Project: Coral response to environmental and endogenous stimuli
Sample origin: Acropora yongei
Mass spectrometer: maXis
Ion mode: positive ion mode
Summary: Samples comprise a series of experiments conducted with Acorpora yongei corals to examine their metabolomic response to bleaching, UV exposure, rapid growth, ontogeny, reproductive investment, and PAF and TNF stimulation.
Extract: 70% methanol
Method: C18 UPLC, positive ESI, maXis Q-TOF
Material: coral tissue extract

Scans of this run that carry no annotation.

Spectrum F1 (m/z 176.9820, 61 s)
82.9809:102 100.9331:90 101.9497:115 116.9329:119 116.9652:106 117.9228:111 120.9542:393 122.9496:471 124.9421:111 131.0137:143 131.9791:166 134.9403:100 136.9778:125 138.9536:350 139.9507:100 140.9594:424 141.9555:92 142.9626:108 148.9491:106 150.9549:342 156.9625:999 157.8790:78 157.9615:131 157.9815:129 158.9695:811 159.9627:113 174.9739:420 176.9784:682

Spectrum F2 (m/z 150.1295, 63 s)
80.1019:124 107.0740:131 108.0813:88 119.0709:127 120.0808:160 122.0955:96 134.0972:664 134.9401:122 135.0767:134 135.1044:999 136.1088:103 142.9340:93 146.9665:184 150.1270:332

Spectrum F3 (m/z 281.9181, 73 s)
136.0583:186 155.9047:136 172.8675:133 194.9119:170 198.9194:170 200.9257:157 201.9476:141 202.8543:139 206.8891:173 213.8790:149 221.9282:141 224.9132:163 226.9051:139 227.8874:999 231.9258:184 237.8825:309 239.9346:277 241.8744:152 242.9372:130 245.8931:189 248.9012:146 249.0739:136 252.9386:163 255.8949:160 260.9142:149 263.9047:360 267.9074:133 272.9309:173

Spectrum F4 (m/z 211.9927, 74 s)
97.9560:160 97.9937:162 106.9633:309 111.9598:184 115.9678:384 117.1181:162 117.9669:179 118.9169:192 124.9736:861 125.9709:184 133.9343:176 133.9776:999 134.9377:192 134.9781:300 142.9856:959 145.9538:187 152.9124:160 152.9523:157 154.9520:162 163.9595:287 170.9617:287 172.9695:284 178.9594:203 179.9725:179 188.9456:176 194.9130:225 196.9399:184 200.9434:187

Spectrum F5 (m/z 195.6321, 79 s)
97.9937:157 110.9785:130 119.9609:318 120.9526:179 122.9492:204 124.9444:188 131.9632:287 134.9441:336 138.9484:170 140.9605:182 141.9581:207 142.9556:157 152.9125:182 152.9537:253 154.9396:157 155.0387:120 156.9633:299 158.9701:999 161.9535:197 170.9366:142 170.9652:222 171.9294:253 174.9737:302 176.9524:154 176.9797:512 177.9837:188 184.9620:185 188.9695:114

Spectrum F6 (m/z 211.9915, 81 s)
88.9551:252 97.1033:215 97.9563:365 106.9638:331 122.9878:211 124.9745:205 125.9765:228 133.9792:999 134.9423:348 134.9792:286 142.9848:825 145.9526:208 146.9159:198 154.9643:228 155.9693:242 161.1137:201 162.9630:232 163.9656:235 164.9226:218 172.9678:474 177.9093:235 180.9644:235 185.0161:211 191.9365:215 192.9433:266 199.9255:385 202.9421:218 208.9367:208

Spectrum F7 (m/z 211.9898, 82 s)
106.9641:254 108.0482:188 109.1100:165 115.9691:449 116.9652:147 124.9739:791 133.9792:999 134.9396:243 136.9498:172 142.9854:472 143.9829:142 145.9526:154 152.9272:142 152.9523:364 154.9395:149 155.9221:137 156.9626:142 162.9605:142 163.9689:151 165.0146:142 165.9234:186 177.9491:163 180.9671:167 188.9753:131 192.9441:172 194.9115:137 198.9109:137 208.9252:142

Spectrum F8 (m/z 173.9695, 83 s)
97.9573:165 97.9937:180 106.9640:146 111.9787:141 115.9678:586 116.9354:160 121.9659:146 124.9748:464 127.9454:182 133.9784:926 134.9762:151 136.9452:165 138.9523:586 142.9860:330 143.9806:146 146.9545:168 151.9934:207 152.9527:187 153.9682:173 154.9644:160 155.9569:170 156.9617:999 157.9654:160 158.9675:175 159.9538:153 163.9636:464 166.9608:148 173.9690:148

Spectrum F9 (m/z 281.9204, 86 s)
116.9308:145 133.0536:164 140.0696:151 140.0931:157 144.0139:151 144.9086:160 144.9709:166 178.9221:157 192.9386:206 194.9097:291 196.9117:166 201.8888:200 204.8774:215 216.9188:254 226.9129:157 227.8821:191 230.8813:176 233.9122:148 236.9028:157 237.8791:194 239.9376:173 243.9027:230 245.8933:324 247.8911:188 253.8962:200 254.9057:166 260.9337:173 263.9071:999

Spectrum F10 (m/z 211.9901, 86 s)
97.9575:358 98.9574:121 106.9643:172 115.9683:465 116.9365:107 116.9695:105 124.9729:235 125.9735:200 133.9799:999 134.9433:207 134.9766:139 135.9386:109 142.9843:797 143.9829:114 152.9553:198 152.9887:123 162.9223:125 163.9603:190 164.9635:111 168.9265:188 169.9181:105 172.9696:218 174.9328:123 174.9723:107 191.9395:135 194.9108:151 201.9227:116 204.9629:158

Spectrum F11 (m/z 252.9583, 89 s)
117.9553:277 140.9151:316 158.9267:564 165.9491:325 167.1485:297 168.9254:454 174.9329:268 178.9195:297 183.9484:277 186.9337:483 189.1044:306 194.9064:292 198.1063:258 198.9267:903 199.9284:258 200.9281:612 207.9455:287 211.8987:373 212.9313:282 215.1032:258 216.9384:593 218.9443:359 222.9344:349 226.9520:258 234.9501:999 235.9301:335 236.9494:746 237.2111:306

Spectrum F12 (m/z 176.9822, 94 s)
97.9682:125 98.9298:146 101.9533:157 109.0831:134 120.9548:316 122.9480:414 122.9681:157 123.9470:226 124.9477:103 134.9405:121 135.9735:123 138.9533:519 139.9496:121 140.9599:632 141.9509:150 142.9573:139 143.0294:146 150.9548:231 156.9642:251 157.9645:134 158.9715:997 158.9989:168 161.9561:143 164.9815:103 168.9261:116 168.9610:114 174.9738:645 176.9824:999

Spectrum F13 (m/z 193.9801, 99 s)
97.9898:119 114.9742:135 118.9668:185 122.9459:127 134.9414:127 136.9358:132 138.9389:160 140.9587:513 140.9779:130 142.9864:163 145.9694:182 146.9834:113 152.9509:124 154.0367:168 154.9519:135 156.9626:113 157.1247:157 158.9702:817 168.9673:130 171.9659:190 174.9991:121 175.9900:135 176.9391:204 176.9780:999 180.9537:144 183.9267:141 183.9591:174 188.9702:171

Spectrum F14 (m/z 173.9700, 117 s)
88.9540:152 97.9587:398 97.9898:146 106.9627:483 113.9692:137 115.9678:296 116.9351:165 116.9782:118 117.9340:115 120.9548:128 124.9727:296 131.9486:122 133.9788:999 134.9421:246 134.9797:183 135.9409:139 137.0617:118 137.9859:131 138.9508:720 142.9835:379 143.9830:139 145.9502:115 151.9787:113 154.9891:120 156.9636:677 158.9687:131 163.9590:255 166.9530:133

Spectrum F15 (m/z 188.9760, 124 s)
100.9572:109 116.9304:403 131.9655:190 132.9068:53 134.9411:999 135.9433:159 136.9359:212 137.9392:66 138.8757:75 138.9625:153 150.9134:122 150.9867:153 152.9533:437 154.8331:94 170.9649:159

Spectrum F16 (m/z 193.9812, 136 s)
101.9554:148 109.9556:111 114.9209:207 116.9315:268 120.9508:132 122.9468:122 129.0213:178 134.9433:122 137.9624:154 138.9660:172 140.9606:583 140.9826:66 141.0038:50 150.9621:156 152.9487:122 156.9672:140 158.9705:464 159.9663:93 168.9130:103 172.9962:106 173.9760:196 174.9761:164 175.9424:156 175.9847:122 176.9232:87 176.9820:999 177.9889:135 181.9670:159

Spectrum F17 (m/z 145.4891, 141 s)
88.9575:211 97.9587:393 98.9574:196 98.9910:65 104.9460:142 106.9651:589 107.9613:151 108.9582:102 110.9757:91 111.9807:162 115.9683:216 116.9293:191 122.9391:122 124.9742:618 125.9763:188 131.9973:60 133.9783:999 134.8339:51 134.9419:495 134.9794:316 136.9799:171 138.9552:191 141.9554:137 142.9826:327 143.1386:51 143.9826:188

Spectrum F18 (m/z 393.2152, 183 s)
97.0757:653 108.0585:672 149.0211:989 169.0992:557 189.0193:509 214.0534:567 216.9780:538 223.1006:528 232.9420:509 234.9450:653 258.8831:999 259.7292:710 261.1133:576 268.8722:605 276.8976:567 292.9018:548 294.9063:528 312.9041:884 329.9085:538 330.8780:538 332.3602:557 335.3712:691 339.8580:605 344.8364:595 349.6613:557 370.8731:519 379.8452:691 384.0419:586

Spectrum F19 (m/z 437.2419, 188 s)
162.0700:59 210.0543:65 226.0414:57 242.9062:62 266.1674:84 281.1423:68 282.1042:59 282.9070:55 289.1607:63 291.8607:55 301.1785:83 306.1481:59 307.1030:62 320.3599:80 333.8170:55 343.6551:54 344.8885:52 364.8691:52 369.1622:60 378.3886:56 378.9385:60 380.8508:58 401.1552:58 407.8556:67 408.8570:55 422.3303:57 427.3429:58 437.2370:999

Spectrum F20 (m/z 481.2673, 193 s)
110.0954:107 136.0104:109 174.1308:78 199.0680:107 212.0712:128 220.0198:88 225.1205:97 239.0566:83 240.1378:81 242.1342:90 266.0828:79 312.9159:86 330.2339:79 334.8648:85 355.7122:86 367.9126:102 374.3767:100 376.1578:95 386.8591:86 390.8542:78 399.8485:105 414.8057:88 419.3944:105 419.8837:97 434.8381:85 435.8305:128 463.8160:83 481.2620:999

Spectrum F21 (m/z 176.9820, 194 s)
84.9595:80 101.9554:71 109.0642:78 111.0162:61 120.9543:198 121.9240:75 122.9514:486 122.9789:92 123.9501:71 135.9780:109 138.9538:252 139.9494:61 140.9022:91 140.9586:715 141.9626:63 142.9466:81 144.0067:72 148.9564:74 150.9522:85 156.9699:146 157.9648:86 158.9697:999 163.9706:78 165.9772:101 168.9642:175 170.9597:86 174.9769:398 176.9803:684

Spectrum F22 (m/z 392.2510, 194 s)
101.0679:736 116.9695:474 143.0840:474 149.0239:474 150.0295:516 167.0352:500 273.0854:466 276.8881:838 277.8849:474 298.0367:483 312.9151:812 314.6894:500 320.7339:559 326.1995:635 327.0772:500 330.9180:432 331.1859:440 332.2915:584 339.7078:508 343.7223:440 347.8886:440 354.1473:635 354.8046:449 359.3815:575 362.7130:449 365.8733:999 371.8800:703 374.8804:575

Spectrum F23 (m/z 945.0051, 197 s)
169.0942:500 402.8113:426 655.2623:390 657.4854:622 666.7080:622 667.7001:451 676.2174:390 681.7299:353 713.7316:414 742.7746:500 751.1945:500 775.7632:219 777.7711:487 782.4959:548 782.9135:244 787.7209:414 803.6526:439 807.1261:694 845.1224:999 848.9742:329 852.8812:512 881.7338:524 920.9264:256 927.8303:195 938.4448:305 945.0032:634

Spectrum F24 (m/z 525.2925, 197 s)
110.0747:111 120.0808:89 156.0788:126 244.1299:126 247.1649:104 303.2302:98 306.8904:126 314.1250:104 339.0115:115 351.8608:94 356.8697:96 389.8677:115 406.8395:102 411.4246:92 424.9808:144 428.9079:109 444.4865:155 444.8683:94 451.2039:91 458.8240:117 462.8484:128 464.2024:104 473.8352:117 476.2339:109 479.2963:130 486.8241:115 523.2599:92 525.2928:999

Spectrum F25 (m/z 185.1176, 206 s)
97.9619:173 98.9575:165 100.9330:140 100.9543:127 106.9655:228 115.9676:193 116.9300:168 116.9502:124 116.9692:184 120.9460:182 120.9745:110 122.9592:149 124.9731:341 126.9927:160 128.9626:129 130.0611:168 131.0890:193 133.9821:168 134.9427:110 142.9866:999 143.9806:129 144.9805:171 152.9568:154 154.9867:154 156.9776:140 170.9601:124 172.9696:179 178.9184:212

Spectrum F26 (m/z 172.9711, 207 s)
97.9603:271 106.9670:249 107.9594:330 116.9323:881 120.9540:267 124.9740:814 125.9676:280 128.9785:240 130.9774:267 131.0503:271 133.9798:506 134.9402:457 135.0051:258 138.9518:981 142.9842:809 143.9830:244 146.9546:276 148.0253:235 149.9589:244 151.9935:253 152.9533:570 156.9620:999 157.0175:235 163.9682:330 164.9840:235 167.0405:240 170.9631:230 172.9696:289

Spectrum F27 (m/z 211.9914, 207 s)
106.9625:150 107.9635:138 109.0997:153 115.9688:305 121.0270:165 124.9750:280 125.9698:148 128.9875:140 131.0457:162 133.9799:999 134.9417:143 142.9854:300 143.9846:288 145.9551:175 164.0650:155 164.9559:170 170.9640:138 173.0324:165 173.9446:180 181.0368:135 181.9779:133 191.0305:155 191.9436:140 194.9003:138 195.9330:148 200.9456:153 201.9455:138 202.9507:138

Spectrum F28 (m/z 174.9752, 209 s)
97.9583:171 115.9660:260 116.9287:166 120.9373:141 120.9533:298 121.9373:117 121.9527:159 122.9498:451 124.9723:146 133.9799:404 134.9419:228 134.9890:134 138.9536:298 140.8953:164 140.9598:999 142.9829:283 150.9606:166 152.9581:265 154.9892:151 155.9545:169 156.9700:292 157.9614:273 158.9720:949 169.9649:131 171.9634:139 172.9615:146 172.9958:159 174.9750:919

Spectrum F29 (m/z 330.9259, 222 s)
104.1128:692 112.0756:519 148.0591:586 193.9433:557 194.9396:663 206.9285:586 217.9554:634 231.8894:576 233.8959:557 242.1127:576 250.8926:625 253.2085:586 258.8897:615 268.8626:519 269.9184:567 274.9830:625 276.8890:980 278.9376:528 281.8969:634 290.9027:596 291.9219:625 294.9004:845 295.1953:519 295.9138:653 296.9143:730 302.9286:538 312.9143:999 329.1826:634

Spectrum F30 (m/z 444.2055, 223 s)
97.0994:135 98.9853:132 107.0513:130 120.0785:137 149.1318:392 155.0126:332 167.1439:234 173.0194:135 178.9725:130 184.0720:207 241.1848:144 259.1936:999 260.1976:152 266.9666:135 306.1652:152 313.2011:128 328.3869:212 341.2536:130 348.9025:159 355.1794:202 359.2492:166 362.8113:154 364.3748:130 368.8445:137 378.8723:130 382.1605:142 397.8453:147 414.8299:140

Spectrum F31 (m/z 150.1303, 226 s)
91.0566:67 91.0753:85 92.9096:63 94.0680:58 104.9063:51 105.0643:72 106.0646:113 107.0720:57 116.9321:64 119.0732:56 120.0806:313 121.0817:45 122.1065:47 129.0236:45 133.0880:61 134.0967:580 134.9414:107 135.1046:999 136.1064:182 142.9793:92 150.1279:160

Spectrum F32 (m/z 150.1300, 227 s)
91.0524:73 96.0802:83 105.0673:85 105.9545:69 106.0682:88 107.0748:92 108.0812:76 116.9335:105 117.0685:58 118.0611:63 120.0804:212 133.0879:62 134.0964:573 134.9379:76 135.1049:999 135.1313:85 135.8503:24 136.0150:37 136.1082:256 150.1268:302

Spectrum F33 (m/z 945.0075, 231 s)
138.0583:511 277.0992:294 417.1684:457 698.3433:209 736.7875:302 754.6782:434 757.7813:217 758.1649:240 828.8570:302 833.6251:256 846.6907:248 886.9830:225 894.9371:209 902.3527:209 926.3574:333 927.3692:178 945.0081:999

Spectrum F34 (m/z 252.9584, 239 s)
136.9054:167 146.1039:182 148.9271:167 163.9628:153 191.9417:159 194.9116:225 195.9045:191 198.9335:188 203.9090:257 208.9364:156 209.9589:170 210.9462:156 211.1486:182 212.9175:159 216.9269:294 218.9361:165 222.9608:167 226.9576:188 228.9347:196 230.9401:217 231.9891:179 233.9393:162 234.9488:999 235.9414:173 236.9475:332 240.9279:173 241.9360:202 243.9118:167

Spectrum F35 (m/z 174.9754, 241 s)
84.0539:101 89.9505:81 95.0899:126 97.9621:144 115.9686:119 116.9716:110 118.9407:79 120.9390:108 120.9550:122 122.9193:97 122.9492:383 125.9697:119 132.0636:124 133.9796:221 134.9426:167 135.9756:131 138.9537:761 139.9541:119 140.9599:371 142.9887:99 148.9515:92 150.9558:209 156.9640:810 157.9617:185 158.9691:999 162.9807:133 168.9646:173 174.9780:263

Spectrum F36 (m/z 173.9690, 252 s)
88.9529:184 97.9592:179 97.9917:256 106.9620:209 114.9763:143 124.9710:267 125.9697:140 131.9287:165 131.9470:182 133.0558:140 133.9790:267 134.9431:176 134.9772:182 135.1114:129 138.9501:790 139.9570:149 142.9840:190 143.9446:129 145.9501:193 149.9076:154 150.9694:165 156.9622:999 157.9691:149 158.9690:413 162.9709:190 163.9629:173 170.9573:176 171.0301:140

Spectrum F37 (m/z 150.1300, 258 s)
91.0525:23 91.9415:41 93.0670:38 94.0660:38 105.0715:45 106.0673:19 107.0205:42 107.0718:37 107.1337:34 115.0532:45 117.0664:45 119.0753:44 120.0824:76 121.0926:51 132.0843:39 132.9641:26 133.0880:40 134.0963:691 134.9449:41 135.1043:999 135.1307:44 135.9223:12 136.1062:50 136.8497:26 137.1502:32 138.9507:36 148.1124:45 150.1300:172

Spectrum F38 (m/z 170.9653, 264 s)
92.9537:281 97.9601:125 116.9309:613 117.9297:379 124.9732:213 133.9793:190 134.9423:999 141.9459:220 146.9785:183 152.9505:342 153.0156:54 153.9649:159 165.1372:64 166.0643:186

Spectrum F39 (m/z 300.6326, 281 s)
150.0075:152 159.1166:203 194.0929:160 210.1118:142 216.0992:140 221.1134:180 222.1369:224 228.0504:131 231.1439:205 233.1365:156 235.1258:209 242.9100:179 244.1314:999 246.1318:148 253.1367:674 255.1450:146 262.1396:173 263.1369:133 290.1156:135 292.1224:207

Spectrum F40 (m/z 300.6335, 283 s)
107.0859:264 113.9835:186 123.1218:142 149.1508:175 184.0708:142 184.0967:146 186.0787:135 217.1116:138 223.1067:127 229.1277:169 231.1460:180 232.9240:151 242.1375:129 244.1334:999 253.1375:560 255.1388:133 262.1399:180 263.1370:147 270.8176:151 277.1058:131 290.1174:131

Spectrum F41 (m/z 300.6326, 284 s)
119.0776:571 147.1138:571 159.0791:628 175.1488:561 199.0963:647 203.0896:571 208.1005:571 221.9311:609 226.1223:599 231.9471:771 233.0973:619 235.1119:609 240.1042:580 242.0819:542 242.1129:561 243.1110:552 244.1340:666 244.7397:580 247.7973:657 248.9365:619 253.1399:999 260.9143:638 267.9107:552 269.9244:657 270.9200:552 290.9029:761

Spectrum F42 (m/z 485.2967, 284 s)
147.0752:638 183.1126:806 297.0449:782 312.0052:674 338.2607:541 338.8759:746 360.8698:590 365.3066:554 370.8774:566 371.2991:626 389.8755:541 395.8556:734 397.9729:530 402.9910:674 412.2950:999 413.2512:650 422.9196:806 428.5164:614 430.2852:530 432.0957:746 439.8538:518 441.8637:638 442.2863:578 447.3694:975 448.9156:951 453.2396:566 483.2169:530 483.2563:530

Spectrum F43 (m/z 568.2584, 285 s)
111.0477:56 125.0601:45 137.0582:160 138.0670:79 173.0198:105 184.0741:122 193.1174:44 203.1758:53 231.1773:103 232.1774:40 241.1644:43 249.1889:147 265.0582:50 277.1805:999 277.2716:38 278.1864:208 295.1960:95 322.8762:54 351.2183:596 352.2248:119 364.2095:219 383.2438:68 431.1819:146 432.1882:62 461.2911:43 518.2145:58 519.1796:43 565.2598:74

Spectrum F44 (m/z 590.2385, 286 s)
161.9940:157 176.9980:186 199.1131:206 207.9955:222 264.0353:196 277.1836:173 285.0770:157 331.1897:199 357.2080:164 390.3786:215 398.8387:202 405.2185:218 419.2440:154 423.2337:450 425.2515:190 425.8057:292 453.1759:206 454.1635:154 478.5253:154 482.8187:231 485.1830:370 495.8273:157 503.2007:999 504.2069:318 505.2263:170 506.0319:173 513.3058:167 590.2369:443

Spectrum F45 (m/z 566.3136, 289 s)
104.0541:155 104.1065:486 158.9662:152 184.0737:999 185.0730:159 231.1780:196 246.0367:155 249.1620:223 249.1872:182 275.1252:186 277.1790:391 277.2022:169 278.1823:175 351.2278:236 362.0088:250 366.1060:175 375.3985:192 378.9311:209 385.9716:155 399.1133:159 402.8514:172 403.8586:169 422.8666:165 428.1212:203 455.1059:226 465.8205:186 481.9667:209 503.7694:155

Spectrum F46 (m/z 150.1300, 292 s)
91.0555:32 93.0687:33 101.9554:32 103.0575:43 104.0519:27 105.0694:38 106.0636:27 107.0699:38 108.0792:32 117.0556:28 118.0676:30 119.0319:33 119.0742:33 120.0803:185 120.1091:18 132.0843:40 133.0814:39 134.0964:489 134.1646:16 134.9426:28 135.1046:999 136.1101:117 137.1082:21 150.1275:167

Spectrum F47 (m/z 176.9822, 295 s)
93.0575:85 101.9494:235 107.0762:94 116.0116:96 118.0677:85 120.9526:77 122.9493:999 124.9222:73 134.9428:296 135.9619:121 138.9551:110 139.9473:114 140.9593:598 141.9580:33 149.9785:58 150.9525:65 152.9587:100 156.9617:181 158.9696:701 158.9938:77 159.9658:98 168.9261:106 168.9597:35 170.9731:119 174.9772:293 175.0067:96 176.9808:614

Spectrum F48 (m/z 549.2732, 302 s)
107.9655:75 116.9286:100 116.9760:80 118.0007:91 137.0570:80 140.1450:78 184.0401:75 184.0752:80 213.1694:97 287.0461:68 297.0997:75 356.8358:93 373.1497:91 373.1920:71 395.4873:78 398.8427:103 422.1957:88 426.7919:103 432.8654:86 452.1258:119 469.8968:71 504.8060:71 506.8067:73 512.8145:75 521.9859:88 529.7534:69 547.2421:193 549.2676:999

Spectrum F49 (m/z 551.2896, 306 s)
115.9601:148 184.0726:145 259.0756:130 259.1685:127 298.9275:136 300.9231:116 347.1617:122 359.1215:116 387.0318:154 387.2198:139 387.3607:119 399.7973:160 417.9412:130 427.3390:172 433.5117:178 441.3133:160 443.1823:133 454.8722:190 455.3775:122 461.9797:133 471.1444:127 491.8206:202 492.8319:142 514.3978:145 517.4807:119 548.2643:290 549.2675:694 551.2820:999

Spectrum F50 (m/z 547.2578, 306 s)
113.0617:666 113.9650:710 125.0957:681 135.0028:753 184.0726:999 213.1637:579 219.0823:550 244.9203:637 251.0440:753 260.0920:811 282.1110:825 290.8893:695 301.1510:840 311.0988:536 332.2736:579 350.9020:579 385.2112:782 386.1905:593 391.8192:854 404.9030:710 433.8557:854 440.4216:753 441.3075:927 442.8767:782 475.8735:652 500.0152:666 517.1910:768 521.1815:565

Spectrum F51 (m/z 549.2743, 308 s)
184.0673:127 201.1347:86 210.9843:129 259.0822:90 275.0692:142 321.9402:149 330.8460:111 331.0922:86 370.8891:131 385.1784:93 385.2077:95 392.3120:108 400.8368:142 405.3078:108 408.8131:142 434.1503:120 446.2002:90 467.7943:88 472.3248:115 484.9555:154 486.3458:147 489.8369:104 493.8577:99 494.1497:99 532.8089:154 534.3489:113 547.2551:495 549.2703:999
